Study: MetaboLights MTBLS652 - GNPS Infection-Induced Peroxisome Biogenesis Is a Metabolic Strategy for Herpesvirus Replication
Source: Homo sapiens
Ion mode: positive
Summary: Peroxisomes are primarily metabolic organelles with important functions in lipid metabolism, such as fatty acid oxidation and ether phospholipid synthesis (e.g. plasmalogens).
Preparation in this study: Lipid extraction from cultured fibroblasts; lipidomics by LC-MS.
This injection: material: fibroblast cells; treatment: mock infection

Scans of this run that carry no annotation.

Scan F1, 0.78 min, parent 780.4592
mz,intensity
436.701,5
575.402,3
613.266,4
662.310,19
663.140,4
664.241,16
681.138,4
699.959,7
706.591,3
722.374,8
731.642,3
736.154,4
743.654,7
744.959,5
762.041,12
763.011,100

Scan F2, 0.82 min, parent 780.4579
mz,intensity
437.139,4
481.088,4
487.897,5
546.170,5
606.802,3
613.154,3
644.267,5
662.291,13
663.176,8
664.139,23
675.137,5
681.187,12
700.188,4
701.201,3
721.792,6
722.387,12
730.251,4
743.911,10
748.306,5
762.192,25
763.024,100

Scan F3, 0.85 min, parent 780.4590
mz,intensity
455.221,4
468.101,3
663.677,8
664.439,4
675.116,4
680.776,5
685.978,3
722.134,4
723.191,4
735.592,5
744.036,5
745.051,16
747.667,5
762.117,24
763.023,100
771.121,5

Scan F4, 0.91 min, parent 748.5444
mz,intensity
364.867,4
560.280,4
562.123,4
612.438,4
617.096,5
629.580,3
630.916,6
631.795,3
648.847,42
649.390,5
654.068,5
673.248,3
680.204,3
687.422,4
690.214,9
702.412,6
705.313,5
712.050,6
713.035,7
716.160,12
730.017,24
730.937,100

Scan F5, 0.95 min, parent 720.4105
mz,intensity
269.174,12
287.111,8
361.114,100
546.114,8
584.107,9
601.964,19
603.057,28
605.060,7
608.983,25
620.701,8
652.194,9
660.174,6
661.164,13
661.722,10
673.854,9
684.030,10
684.796,14
685.366,8
688.232,20
702.123,25
702.812,75
711.094,7

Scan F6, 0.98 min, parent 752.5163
mz,intensity
276.998,10
309.023,3
321.045,5
397.013,4
616.093,5
617.100,11
622.932,7
647.038,4
653.222,3
690.973,8
720.056,3
734.431,24
735.138,100

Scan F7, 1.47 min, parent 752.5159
mz,intensity
264.955,3
277.037,11
646.990,5
690.967,3
705.947,10
734.048,8
734.989,100

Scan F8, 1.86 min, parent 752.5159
mz,intensity
277.118,14
321.069,4
352.975,6
602.852,4
617.168,3
652.455,5
688.880,3
691.156,15
705.351,4
706.004,3
734.937,100

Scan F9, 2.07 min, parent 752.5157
mz,intensity
277.172,12
408.933,5
623.030,5
691.138,5
705.891,5
734.863,100
735.405,21

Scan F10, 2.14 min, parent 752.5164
mz,intensity
277.036,20
305.029,3
308.893,3
321.035,4
352.855,5
622.694,4
733.822,5
734.857,100
735.436,22

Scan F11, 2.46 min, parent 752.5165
mz,intensity
276.982,17
299.099,8
305.210,3
321.100,7
352.981,6
623.113,10
647.024,5
691.155,5
734.729,73
735.243,100

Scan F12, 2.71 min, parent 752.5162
mz,intensity
277.079,11
384.839,6
397.030,5
413.967,4
495.381,5
538.384,4
541.288,5
568.833,5
590.366,4
594.810,4
620.955,5
622.369,5
648.792,6
674.282,4
691.121,8
692.179,7
694.121,7
705.711,11
707.243,4
734.286,24
734.928,100
735.475,23

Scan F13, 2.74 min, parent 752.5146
mz,intensity
273.283,13
309.375,7
321.025,17
377.298,5
396.137,5
409.123,5
495.118,5
603.204,6
611.530,8
622.290,6
646.969,7
649.210,6
650.786,7
662.546,5
683.946,9
688.383,9
689.463,6
690.867,13
691.788,6
705.943,7
734.537,45
735.233,100

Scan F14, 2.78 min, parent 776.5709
mz,intensity
301.150,19
354.944,9
370.895,23
454.778,10
502.790,9
514.126,10
528.805,12
563.197,21
596.950,12
635.195,12
637.204,9
641.121,10
654.395,27
677.124,11
701.706,8
715.114,26
739.790,8
740.372,9
744.454,13
752.928,23
758.276,72
759.246,100

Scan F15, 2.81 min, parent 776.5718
mz,intensity
445.037,5
484.869,4
485.968,5
518.367,5
562.752,10
572.460,5
614.775,5
650.179,19
654.927,7
676.408,10
677.867,7
683.295,6
703.246,9
707.964,12
715.033,14
730.492,7
731.881,5
740.921,8
743.982,10
757.786,4
758.345,17
759.127,100

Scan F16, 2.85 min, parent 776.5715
mz,intensity
281.112,5
282.294,5
399.128,6
466.031,5
547.043,7
550.859,7
563.199,8
590.948,8
630.130,4
650.117,6
654.948,15
670.707,5
674.024,5
687.290,5
712.700,22
730.097,16
736.307,7
740.357,19
757.289,4
758.062,17
758.989,100
759.701,14

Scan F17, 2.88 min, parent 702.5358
mz,intensity
226.964,20
262.028,4
363.952,4
370.776,12
372.856,10
446.761,4
459.093,8
503.205,6
561.121,4
595.661,6
596.489,6
622.050,4
634.472,7
639.459,4
640.951,6
642.799,6
656.149,13
666.068,6
666.865,17
683.912,16
684.519,13
685.116,100

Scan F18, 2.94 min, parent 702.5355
mz,intensity
215.080,7
227.020,16
277.079,4
428.761,7
444.389,7
488.537,5
503.169,18
544.403,5
569.034,5
572.919,5
581.008,7
596.167,15
620.168,4
643.160,6
655.924,35
656.967,4
665.421,7
666.631,5
669.952,5
670.957,5
684.175,9
685.060,100

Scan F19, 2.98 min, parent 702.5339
mz,intensity
221.116,7
223.003,7
227.214,4
308.173,5
314.874,7
364.309,5
444.810,4
459.007,9
503.037,24
516.890,4
567.414,5
609.337,4
634.392,10
640.937,10
643.054,9
655.780,6
656.310,9
666.567,7
667.196,4
684.041,6
684.889,100
685.443,8

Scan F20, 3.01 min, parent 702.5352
mz,intensity
263.084,4
314.745,4
355.079,5
376.420,6
447.002,5
503.267,16
544.362,5
584.354,4
596.175,6
640.207,3
642.950,4
643.466,4
656.052,13
659.372,4
666.987,10
673.794,4
684.113,7
685.043,100
692.946,4

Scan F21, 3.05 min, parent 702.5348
mz,intensity
227.100,6
308.327,5
354.755,6
358.696,5
372.702,5
428.997,10
444.666,4
447.066,6
503.031,9
520.375,6
544.883,4
596.096,9
609.753,6
634.289,5
639.372,5
643.206,5
655.912,21
659.177,5
666.042,12
678.507,8
684.161,10
684.927,100

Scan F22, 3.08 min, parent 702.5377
mz,intensity
220.996,6
226.960,13
308.838,5
323.211,5
371.044,7
372.803,6
428.828,7
503.087,31
530.936,7
561.332,6
626.075,7
633.939,11
640.900,16
643.163,7
655.906,13
656.543,6
666.763,21
670.294,10
671.610,8
683.549,8
684.635,100
685.242,84

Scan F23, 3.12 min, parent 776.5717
mz,intensity
301.056,7
398.364,6
447.211,8
471.297,9
478.249,15
525.961,6
584.373,6
600.953,6
609.034,8
635.511,13
637.329,9
662.373,6
668.956,6
672.784,9
673.524,9
683.275,7
695.053,6
730.072,29
735.348,19
753.115,9
758.321,100
759.181,65

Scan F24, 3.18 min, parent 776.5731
mz,intensity
239.213,9
280.966,13
352.869,17
387.222,23
447.049,10
496.216,11
590.918,91
596.008,28
609.284,9
614.125,10
644.298,10
657.633,10
675.336,23
677.781,17
719.868,21
729.739,51
731.339,28
732.348,17
740.108,22
740.699,30
757.999,98
758.979,100

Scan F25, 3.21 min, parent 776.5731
mz,intensity
281.054,15
301.072,14
340.755,9
353.193,13
429.959,10
447.050,8
529.350,25
539.137,7
562.124,11
581.867,11
621.288,13
627.452,7
655.240,17
659.238,16
660.946,11
694.014,18
714.963,11
729.811,39
731.126,8
740.910,17
757.907,75
759.091,100

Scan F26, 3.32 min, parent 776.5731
mz,intensity
256.946,7
337.356,9
372.923,13
459.799,11
484.962,14
495.787,7
592.699,7
594.464,9
599.130,9
604.131,10
612.094,18
629.363,10
645.630,8
655.038,8
673.006,17
696.872,10
715.014,15
716.863,14
729.947,30
740.670,24
758.128,7
759.011,100

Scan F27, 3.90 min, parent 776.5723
mz,intensity
221.001,12
280.990,10
300.868,8
372.899,15
409.363,8
414.959,6
518.714,7
525.031,6
547.067,7
596.274,11
624.117,7
628.861,6
635.169,10
673.053,7
687.213,7
698.102,10
713.044,7
730.038,36
739.855,16
744.172,16
758.011,10
759.060,100

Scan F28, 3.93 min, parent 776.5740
mz,intensity
301.302,8
370.981,16
406.222,6
428.667,9
441.117,10
502.995,10
519.857,10
555.695,6
591.211,11
615.892,8
640.299,9
644.677,10
653.537,8
654.118,13
655.222,12
685.206,7
714.995,14
717.455,6
729.920,26
757.376,8
758.287,30
759.075,100

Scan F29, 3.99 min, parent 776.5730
mz,intensity
337.305,8
353.005,21
428.849,23
450.545,9
465.195,11
539.871,8
608.778,9
652.379,9
653.288,10
655.209,12
661.885,10
705.542,9
717.365,9
719.117,12
729.378,8
729.884,53
733.605,16
740.217,8
744.296,25
745.369,8
758.426,41
759.164,100

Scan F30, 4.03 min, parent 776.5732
mz,intensity
370.846,8
457.964,7
459.135,5
517.368,6
546.065,7
567.875,5
573.152,9
605.630,5
639.907,7
653.273,12
670.823,6
685.179,9
698.223,5
700.786,7
715.208,14
726.599,8
729.910,40
730.567,9
733.874,9
739.777,4
758.160,20
759.116,100

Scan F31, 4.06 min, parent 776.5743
mz,intensity
238.809,9
265.870,12
401.218,10
412.129,10
430.802,8
475.277,9
507.120,11
517.197,11
520.206,8
520.714,9
527.197,12
572.029,9
615.369,8
657.872,8
662.120,13
673.202,12
680.249,22
714.898,16
729.826,21
741.117,9
758.168,85
759.171,100

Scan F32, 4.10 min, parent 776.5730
mz,intensity
223.107,7
272.032,6
300.954,6
308.929,9
352.974,6
356.911,8
372.877,6
565.048,6
577.294,8
591.172,18
634.209,7
649.616,9
684.325,10
707.680,15
729.758,15
731.279,6
739.956,6
744.675,13
756.993,11
758.038,31
758.880,100
759.382,29

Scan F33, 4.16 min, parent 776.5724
mz,intensity
300.864,11
308.695,11
339.204,10
342.234,16
355.193,10
384.459,10
405.119,8
434.920,11
591.182,12
655.620,10
678.694,8
714.873,8
720.390,8
729.789,29
730.344,10
740.172,24
744.142,15
753.898,16
758.304,26
758.962,100
759.480,16
761.613,11

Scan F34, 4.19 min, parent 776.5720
mz,intensity
242.117,7
243.053,7
251.207,15
324.944,8
371.167,11
415.031,8
430.816,14
572.947,13
591.338,14
617.262,11
621.204,8
635.485,15
654.422,11
701.452,8
709.379,7
715.241,21
730.073,18
740.013,15
743.909,15
758.170,21
758.963,100
762.398,21

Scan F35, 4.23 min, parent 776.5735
mz,intensity
301.040,5
343.110,4
370.980,7
586.922,7
617.229,8
627.260,7
628.806,3
638.028,4
657.039,4
676.890,4
688.113,4
708.033,4
713.151,11
722.807,3
727.125,3
730.115,7
733.170,5
740.034,5
742.453,4
758.356,38
759.104,100
759.686,5

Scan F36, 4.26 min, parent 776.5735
mz,intensity
281.038,4
372.016,5
523.977,7
562.365,6
582.029,3
591.183,5
593.886,3
608.995,5
617.618,4
646.057,6
654.700,4
665.856,4
694.039,5
699.871,8
714.045,5
718.286,5
729.928,15
730.893,5
735.277,5
740.307,13
759.054,100

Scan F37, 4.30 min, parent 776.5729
mz,intensity
264.837,6
352.882,6
372.953,5
486.115,5
502.884,10
532.712,6
547.445,7
601.635,6
637.412,7
662.291,6
668.544,7
678.295,9
704.958,10
713.813,15
715.201,24
716.823,11
729.929,45
731.037,6
757.992,26
758.519,62
759.165,100
761.537,8

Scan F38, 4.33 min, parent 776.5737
mz,intensity
265.044,4
355.054,4
444.451,4
590.865,4
591.374,4
617.122,6
653.445,4
655.104,14
655.921,5
659.204,4
686.471,5
689.050,5
692.546,4
693.131,6
698.096,9
722.833,6
733.120,4
740.371,4
758.058,19
758.759,100
759.289,88
763.693,4

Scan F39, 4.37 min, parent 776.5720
mz,intensity
255.029,5
257.113,6
301.179,21
353.212,6
354.944,6
445.734,10
503.049,5
524.031,6
563.626,5
611.128,5
636.274,5
645.899,7
655.101,8
672.797,5
686.913,9
694.630,5
708.119,6
730.024,10
744.416,5
758.333,23
759.149,100
767.116,5

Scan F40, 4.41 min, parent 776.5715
mz,intensity
256.906,6
281.040,7
334.197,5
368.446,5
396.965,5
493.461,8
518.953,6
524.167,8
538.971,6
579.869,5
582.921,11
591.163,20
611.804,5
635.373,9
643.542,6
670.278,5
671.175,10
678.042,6
698.377,22
729.846,24
758.121,61
759.111,100

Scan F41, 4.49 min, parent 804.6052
mz,intensity
404.141,7
430.703,7
432.951,6
548.367,6
589.114,7
651.614,9
656.781,11
666.119,6
670.000,10
699.790,10
701.180,17
704.917,17
706.201,9
719.893,7
743.285,9
757.860,27
767.972,37
772.302,9
785.994,25
786.557,79
787.213,100
794.886,9

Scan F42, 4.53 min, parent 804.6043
mz,intensity
327.277,8
396.895,9
438.959,7
488.950,10
504.985,19
522.282,10
524.065,20
545.883,10
590.372,8
594.031,7
664.552,9
724.343,14
730.048,11
741.247,15
742.964,8
758.054,57
768.240,17
770.498,9
772.260,8
786.017,17
786.589,100
787.169,52

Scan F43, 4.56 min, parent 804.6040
mz,intensity
354.914,5
364.377,5
441.042,6
461.118,7
464.699,11
484.852,14
525.182,10
528.045,6
548.833,6
617.616,6
644.998,10
703.990,6
705.579,8
726.950,5
754.592,12
757.867,13
758.975,7
765.968,6
768.126,18
770.296,8
786.263,48
787.165,100

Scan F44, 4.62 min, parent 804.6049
mz,intensity
264.924,9
309.079,11
355.172,12
389.043,10
415.091,11
488.527,16
523.980,11
532.373,8
548.963,41
562.322,13
569.365,8
599.872,9
736.425,25
741.232,9
757.764,37
763.390,20
768.237,35
777.456,9
785.884,28
786.431,61
787.036,100
787.692,18

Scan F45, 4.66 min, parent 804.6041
mz,intensity
285.136,7
429.052,6
524.143,23
535.359,9
544.958,6
547.946,8
561.954,14
563.469,11
651.123,6
667.862,8
684.122,7
690.466,6
706.024,20
713.133,7
731.886,11
737.778,6
743.211,38
759.108,17
779.544,31
785.849,35
786.367,20
787.054,100

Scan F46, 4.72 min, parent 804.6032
mz,intensity
371.798,8
440.880,9
476.992,11
518.377,20
522.192,11
523.962,10
608.859,8
647.069,15
663.173,13
700.462,8
757.648,23
758.175,18
758.999,10
761.445,8
767.849,17
772.294,8
773.049,9
777.552,9
784.082,12
786.205,100
786.879,91
787.406,64

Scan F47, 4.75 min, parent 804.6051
mz,intensity
288.880,11
350.959,10
364.121,10
410.862,9
459.200,13
489.002,22
548.954,12
621.289,10
622.709,18
637.572,17
647.287,9
683.047,9
709.202,9
714.963,9
726.114,9
745.136,12
754.465,9
770.335,14
773.700,10
785.569,23
786.169,78
786.938,100

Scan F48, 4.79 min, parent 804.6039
mz,intensity
284.968,23
327.001,9
340.886,6
414.924,7
474.789,8
488.227,9
488.953,6
511.298,6
538.118,10
548.519,16
549.110,6
662.943,6
672.865,11
681.035,8
705.072,19
718.613,7
721.947,6
746.124,9
757.897,14
770.587,8
786.068,30
786.900,100

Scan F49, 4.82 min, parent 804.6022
mz,intensity
309.299,5
355.113,5
396.820,5
415.086,7
423.201,6
493.889,5
520.219,5
527.115,6
591.074,10
593.835,7
668.299,5
681.277,5
742.883,6
749.969,6
758.127,13
761.045,4
770.423,9
771.617,9
776.086,9
785.968,53
786.826,100
787.537,5

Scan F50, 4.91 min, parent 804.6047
mz,intensity
341.036,8
415.083,21
432.877,10
488.864,23
523.744,20
528.369,14
545.878,8
568.197,9
574.786,10
585.612,9
591.242,12
627.191,12
639.305,11
681.789,12
686.116,9
694.251,16
722.385,14
757.716,12
768.059,56
770.790,14
786.212,100
786.936,70

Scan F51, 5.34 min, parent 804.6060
mz,intensity
266.126,9
341.366,9
475.070,14
489.016,23
524.132,8
544.937,18
548.756,14
682.725,8
690.307,7
690.906,17
718.708,7
723.789,7
750.961,8
757.866,26
760.530,7
761.204,9
772.095,10
779.124,14
786.079,78
786.825,100
787.617,11
794.783,9

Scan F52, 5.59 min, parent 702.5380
mz,intensity
277.073,7
354.768,10
373.135,7
420.339,7
446.858,5
478.669,10
486.841,7
503.164,9
583.969,8
607.925,5
625.504,6
634.079,6
647.421,10
655.579,17
656.084,13
660.114,7
669.901,11
680.037,8
682.947,6
684.343,35
685.098,100
686.282,6

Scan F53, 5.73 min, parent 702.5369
mz,intensity
251.016,6
314.873,9
371.074,7
428.850,10
445.740,5
446.944,4
503.259,9
539.374,7
560.628,4
565.223,5
565.948,5
573.534,6
590.117,5
616.944,5
624.138,5
643.083,6
655.899,10
665.917,23
683.528,5
684.414,33
685.121,100
693.060,5

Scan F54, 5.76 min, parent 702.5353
mz,intensity
222.754,11
316.788,10
342.677,19
370.762,18
372.936,11
428.789,24
444.766,27
445.770,16
447.403,17
463.775,10
488.790,10
521.867,13
543.446,16
581.155,18
597.037,10
639.200,12
641.042,11
655.778,35
656.961,11
666.184,38
684.469,59
685.058,100

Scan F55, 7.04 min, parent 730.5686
mz,intensity
343.213,8
396.788,9
528.690,6
545.291,8
564.253,10
583.802,7
589.120,7
600.645,27
633.440,6
649.057,6
666.690,6
669.325,7
669.848,14
671.157,11
683.461,15
684.196,24
684.987,20
695.293,12
696.533,8
712.170,34
712.808,100
713.365,65

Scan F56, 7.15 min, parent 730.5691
mz,intensity
341.129,6
358.787,7
503.032,20
583.042,6
599.581,12
600.846,41
615.786,7
617.916,10
624.308,20
627.125,10
644.039,6
663.921,11
680.043,6
680.876,12
683.556,17
684.195,25
684.999,6
698.188,11
704.372,8
711.754,29
712.801,100
713.521,20

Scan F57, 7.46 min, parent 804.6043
mz,intensity
400.699,11
408.967,10
488.901,26
524.115,14
541.281,15
548.439,14
549.150,23
602.271,12
625.782,12
680.486,10
705.665,20
731.460,10
742.783,17
754.384,10
761.274,10
764.003,15
767.976,48
770.744,17
772.170,21
786.123,100
786.796,31
787.392,56

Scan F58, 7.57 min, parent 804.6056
mz,intensity
284.953,7
524.111,8
545.216,6
548.037,20
548.952,7
564.424,9
609.191,7
620.046,5
656.383,6
661.530,7
669.192,5
689.764,5
698.861,5
725.192,5
736.295,10
757.419,11
757.996,18
760.626,6
768.244,9
786.158,64
786.776,51
787.301,100

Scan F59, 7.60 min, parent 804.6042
mz,intensity
269.042,5
328.966,6
387.073,8
397.029,5
456.026,6
464.126,5
489.966,6
509.966,6
524.059,10
548.260,16
668.014,11
675.529,8
699.949,5
709.780,4
743.172,16
750.240,8
755.323,7
757.687,12
768.579,11
770.350,5
786.091,23
786.980,100

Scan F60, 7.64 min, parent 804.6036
mz,intensity
352.754,10
355.138,17
414.865,9
488.951,8
548.163,45
570.213,11
572.468,6
582.303,6
591.210,8
625.972,6
645.100,13
659.207,8
660.446,6
687.494,11
689.982,16
731.049,8
757.850,29
768.167,27
770.561,16
784.377,12
786.282,82
787.146,100

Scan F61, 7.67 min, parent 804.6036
mz,intensity
285.122,4
329.045,6
352.996,7
414.748,6
434.980,14
487.040,8
488.861,4
524.571,6
533.617,6
591.125,12
592.717,4
663.529,5
682.955,6
741.091,9
749.281,7
758.055,19
767.828,8
768.769,13
772.467,6
786.138,29
786.736,100
787.366,26

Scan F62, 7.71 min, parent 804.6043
mz,intensity
352.803,6
355.034,6
363.890,5
488.885,6
524.201,7
548.634,22
563.550,6
663.211,8
681.045,9
690.548,8
700.202,7
716.137,9
732.192,6
745.209,13
754.528,7
757.921,10
765.610,7
767.928,7
784.448,9
785.903,59
786.430,31
787.122,100

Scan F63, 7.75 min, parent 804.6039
mz,intensity
285.286,11
327.365,13
341.116,15
413.235,21
488.801,14
524.343,18
548.073,20
548.927,47
590.920,15
627.290,24
632.872,11
669.118,12
706.202,11
732.057,11
758.034,26
762.443,11
768.862,11
770.357,13
776.362,12
786.038,100
786.659,96
787.229,94
